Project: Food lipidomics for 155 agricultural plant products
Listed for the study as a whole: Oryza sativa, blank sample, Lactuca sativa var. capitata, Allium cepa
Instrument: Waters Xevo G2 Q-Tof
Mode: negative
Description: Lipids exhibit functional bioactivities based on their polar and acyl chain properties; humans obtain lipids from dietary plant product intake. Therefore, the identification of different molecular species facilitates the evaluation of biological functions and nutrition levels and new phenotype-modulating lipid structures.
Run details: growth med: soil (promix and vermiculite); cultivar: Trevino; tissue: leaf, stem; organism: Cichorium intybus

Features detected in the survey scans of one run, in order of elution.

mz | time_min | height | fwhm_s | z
697.482 | 5.78 | 3.2e2 | 15 | -
587.510 | 5.78 | 2.7e2 | 4 | -
159.978 | 5.78 | 2.5e2 | 4 | -
939.528 | 5.78 | 3.0e2 | 4 | -
932.566 | 5.78 | 2.0e2 | 3 | -
589.522 | 5.79 | 7.0e2 | 4 | -
672.476 | 5.79 | 3.3e2 | 2 | -
861.630 | 5.79 | 3.0e2 | 3 | -
811.631 | 5.79 | 2.9e2 | 5 | -
142.881 | 5.79 | 1.8e2 | 11 | -
897.655 | 5.79 | 1.8e2 | 10 | -
106.043 | 5.79 | 1.6e2 | 6 | -
503.448 | 5.80 | 4.0e2 | 6 | -
826.633 | 5.80 | 2.1e2 | 3 | -
969.697 | 5.81 | 3.4e2 | 2 | -
134.036 | 5.81 | 3.4e2 | 2 | -
859.632 | 5.81 | 3.4e2 | 3 | -
127.055 | 5.81 | 2.2e2 | 3 | -
602.493 | 5.81 | 1.7e2 | 3 | -
1007.735 | 5.81 | 3.2e2 | 3 | -
898.657 | 5.81 | 3.0e2 | 3 | -
885.631 | 5.81 | 2.5e2 | 4 | -
1125.711 | 5.81 | 1.9e2 | 2 | -
1075.750 | 5.82 | 3.7e2 | 5 | -
1079.743 | 5.82 | 6.8e2 | 5 | -
925.674 | 5.82 | 3.8e2 | 1 | -
910.583 | 5.82 | 3.5e2 | 2 | -
799.625 | 5.82 | 2.8e2 | 2 | -
691.438 | 5.82 | 2.7e2 | 4 | -
941.689 | 5.82 | 2.4e2 | 2 | -
670.451 | 5.82 | 2.4e2 | 3 | -
696.470 | 5.82 | 2.2e2 | 7 | -
892.590 | 5.82 | 1.8e2 | 2 | -
814.623 | 5.83 | 6.9e2 | 5 | -
802.558 | 5.83 | 4.8e2 | 2 | -
815.569 | 5.83 | 1.5e2 | 2 | -
899.653 | 5.83 | 4.6e2 | 2 | -
952.520 | 5.83 | 2.7e2 | 2 | -
602.522 | 5.83 | 2.2e2 | 1 | -
672.476 | 5.84 | 4.2e2 | 10 | -
